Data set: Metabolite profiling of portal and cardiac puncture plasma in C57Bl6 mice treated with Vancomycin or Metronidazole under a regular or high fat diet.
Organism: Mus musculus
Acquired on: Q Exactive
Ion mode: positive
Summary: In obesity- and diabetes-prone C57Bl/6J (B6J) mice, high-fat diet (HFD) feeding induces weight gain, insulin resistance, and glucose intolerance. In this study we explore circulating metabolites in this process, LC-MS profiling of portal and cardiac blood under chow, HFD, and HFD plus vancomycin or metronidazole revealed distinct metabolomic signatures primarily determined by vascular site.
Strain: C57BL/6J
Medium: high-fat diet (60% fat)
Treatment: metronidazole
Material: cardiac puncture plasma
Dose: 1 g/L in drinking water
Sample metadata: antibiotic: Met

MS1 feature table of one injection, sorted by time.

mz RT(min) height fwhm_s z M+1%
76.732 1.53 1.8e5 5 - -
532.436 1.53 5.0e5 5 1 30
610.179 1.53 4.7e5 4 1 49
634.535 1.53 4.0e5 5 1 49
147.116 1.53 2.5e5 6 1 12
339.287 1.53 2.1e5 5 1 24
638.566 1.53 2.0e5 5 1 48
662.566 1.53 1.9e5 4 - -
682.534 1.53 1.7e5 5 1 51
680.474 1.54 2.2e6 4 1 45
702.206 1.54 1.2e6 3 1 65
219.173 1.54 1.1e6 5 - -
536.162 1.54 8.1e5 3 1 46
639.335 1.54 7.2e5 4 - -
516.423 1.54 6.5e5 5 1 38
658.536 1.54 5.7e5 5 1 48
636.551 1.54 4.3e5 5 1 45
660.551 1.54 4.1e5 5 1 49
383.328 1.54 3.0e5 14 1 32
698.493 1.54 2.7e5 4 1 53
666.363 1.54 2.1e5 4 - -
610.535 1.54 1.8e5 5 1 42
622.308 1.54 5.6e5 4 - -
670.556 1.54 2.1e5 5 - -
638.331 1.56 2.0e6 5 - -
628.189 1.56 1.5e6 3 1 55
621.305 1.56 1.5e6 5 - -
461.361 1.56 2.1e5 9 1 31
488.391 1.56 4.1e5 6 - -
448.347 1.56 3.7e5 5 1 20
371.098 1.57 1.6e6 4 1 29
682.357 1.57 5.5e5 5 1 42
554.172 1.57 1.2e6 3 1 45
419.313 1.57 5.2e5 4 1 25
447.344 1.58 1.3e6 5 - -
576.328 1.58 6.1e5 4 1 42
72.701 1.58 4.4e5 5 - -
392.285 1.58 2.8e5 4 - -
409.180 1.58 2.6e5 3 1 23
72.700 1.58 2.4e5 5 - -
223.062 1.58 8.1e5 5 - -
445.117 1.58 3.8e5 5 1 31
371.313 1.58 3.1e5 5 1 18
423.344 1.58 1.8e5 6 - -
363.250 1.59 4.4e5 3 1 20
393.203 1.59 4.0e5 4 1 23
745.510 1.59 3.0e5 4 - -
475.376 1.59 2.3e5 6 1 36
463.127 1.59 4.5e5 3 1 38
480.154 1.59 2.2e5 3 1 50
297.080 1.60 4.2e5 4 - -
277.214 1.60 2.3e5 13 - -
190.070 1.60 1.9e5 3 - -
377.226 1.60 4.8e5 4 - -
474.376 1.60 3.3e5 5 - -
572.412 1.60 2.3e5 5 1 39
403.230 1.61 4.1e5 4 1 22
420.329 1.61 7.5e5 4 1 22
279.230 1.61 5.6e5 7 - -
172.114 1.62 2.1e6 5 1 9
558.396 1.62 6.0e5 4 1 32
446.345 1.62 4.4e5 4 - -
353.118 1.62 3.7e5 4 1 20
732.482 1.62 2.6e5 4 - -
788.280 1.62 1.9e5 4 1 47
519.369 1.62 1.9e5 4 - -
432.329 1.62 1.8e6 4 1 30
544.381 1.62 5.6e5 4 1 26
460.360 1.62 3.8e5 5 - -
431.349 1.62 3.2e5 4 1 30
437.284 1.62 2.2e5 3 - -
415.302 1.62 1.6e6 4 1 24
172.169 1.62 3.1e5 3 - -
429.319 1.62 2.0e5 4 - -
149.022 1.63 9.2e5 6 - -
430.313 1.63 7.6e5 3 1 27
518.366 1.63 6.2e5 5 - -
220.135 1.63 4.2e5 3 - -
668.250 1.63 3.7e5 3 - -
397.292 1.63 3.1e5 4 - -
345.254 1.63 2.8e5 3 1 22
532.380 1.63 2.7e5 4 1 34
401.287 1.63 2.4e5 4 - -
222.096 1.63 1.7e5 5 - -
163.074 1.63 1.9e6 3 - -
718.467 1.63 1.7e6 4 1 42
506.236 1.63 1.5e6 3 1 29
182.080 1.63 1.1e6 3 1 9
279.157 1.63 9.5e5 3 1 20
556.271 1.63 7.3e5 3 1 28
337.141 1.63 7.1e5 3 1 14
704.452 1.63 5.7e5 4 1 37
790.524 1.63 5.5e5 3 1 48
204.086 1.63 5.1e5 6 - -
502.334 1.63 5.0e5 7 - -
590.386 1.63 4.7e5 4 - -
150.054 1.63 4.5e5 2 - -
418.313 1.63 3.8e5 4 - -
413.287 1.63 3.7e5 4 - -
251.045 1.63 3.4e5 3 - -
205.085 1.63 3.2e5 3 - -
512.282 1.63 2.8e5 3 1 36
489.208 1.63 2.5e5 3 - -
618.416 1.63 2.4e5 5 - -
289.235 1.63 2.3e5 3 - -
313.141 1.63 2.0e5 3 - -
395.203 1.63 2.0e5 4 - -
469.386 1.63 2.0e5 5 - -
442.256 1.63 1.9e5 4 - -
414.225 1.64 1.3e6 3 1 24
343.151 1.64 8.1e5 3 1 22
227.199 1.64 5.2e5 6 - -
387.271 1.64 3.9e5 3 - -
416.297 1.64 3.1e5 2 - -
490.371 1.64 2.6e5 4 - -
518.402 1.64 1.8e5 4 - -
781.463 1.64 1.8e5 5 - -
404.298 1.64 1.0e6 3 1 22
321.164 1.64 8.8e5 2 1 16
299.256 1.64 6.3e5 5 1 23
516.350 1.64 3.8e5 6 1 31
360.178 1.64 3.7e5 3 - -
402.281 1.64 2.9e5 3 - -
576.371 1.64 2.8e5 5 1 36
353.136 1.64 2.4e5 3 - -
474.339 1.64 1.8e5 5 - -
776.508 1.65 2.6e6 3 1 42
531.405 1.65 1.9e6 3 1 31
690.436 1.65 1.4e6 3 1 39
116.052 1.65 6.9e5 4 - -
199.168 1.65 5.9e5 6 1 14
341.350 1.65 5.8e5 4 - -
390.282 1.65 4.5e5 3 - -
164.033 1.65 4.5e5 3 - -
281.245 1.65 4.4e5 6 - -
442.168 1.65 4.3e5 3 1 23
373.256 1.65 3.7e5 4 - -
269.098 1.65 3.7e5 2 - -
604.402 1.65 3.1e5 4 1 37
716.452 1.65 2.9e5 4 1 39
269.246 1.65 2.9e5 3 - -
521.417 1.65 2.6e5 4 - -
225.183 1.65 2.6e5 5 - -
171.137 1.65 2.5e5 5 - -
504.278 1.65 2.4e5 2 - -
446.236 1.65 2.2e5 2 - -
164.078 1.65 2.1e5 3 - -
505.354 1.65 2.1e5 4 - -
591.389 1.65 1.7e5 4 - -
676.420 1.65 8.5e5 3 1 40
762.492 1.65 5.6e5 3 1 44
264.052 1.65 4.5e5 3 - -
184.096 1.65 4.0e5 3 - -
445.365 1.65 3.8e5 5 1 33
376.266 1.65 3.6e5 3 - -
562.356 1.65 2.8e5 4 1 36
429.282 1.65 2.7e5 8 - -
688.420 1.65 2.1e5 3 1 40
358.292 1.65 1.8e5 5 - -
662.406 1.66 1.0e6 3 1 35
443.309 1.66 4.7e5 3 - -
297.240 1.66 3.7e5 5 - -
330.261 1.66 3.2e5 8 - -
604.438 1.66 2.7e5 4 1 40
503.337 1.66 1.8e5 5 - -
303.229 1.66 1.3e6 3 1 25
446.307 1.66 1.2e6 5 1 25
748.477 1.66 7.6e5 3 1 43
249.110 1.66 5.7e5 4 1 18
504.350 1.66 5.4e5 4 - -
359.240 1.66 2.9e5 3 - -
476.355 1.66 2.3e5 3 - -
734.270 1.66 1.9e5 4 - -
207.173 1.66 1.8e5 6 - -
463.340 1.66 1.8e5 4 - -
250.986 1.66 1.8e5 3 - -
490.334 1.66 1.6e6 4 1 32
473.308 1.66 1.0e6 3 1 18
263.126 1.66 9.0e5 7 1 17
223.168 1.66 8.5e5 5 1 20
221.152 1.66 6.7e5 5 1 17
648.390 1.66 5.5e5 4 1 37
559.380 1.66 5.0e5 3 1 36
578.255 1.66 4.4e5 4 1 32
590.422 1.66 4.0e5 4 1 36
285.092 1.66 2.9e5 3 - -
251.199 1.66 2.8e5 5 - -
455.297 1.66 2.5e5 4 1 39
487.323 1.66 2.3e5 3 - -
195.137 1.66 2.2e5 6 - -
720.446 1.66 2.1e5 4 - -
481.274 1.66 1.9e5 3 - -
467.370 1.66 1.7e5 5 - -
734.462 1.67 2.5e5 5 1 57
541.369 1.67 2.0e5 4 - -
495.290 1.67 1.8e5 2 - -
576.406 1.67 2.4e6 4 1 35
666.613 1.67 1.1e6 4 1 49
634.374 1.67 4.8e5 4 1 36
161.131 1.67 3.5e5 3 - -
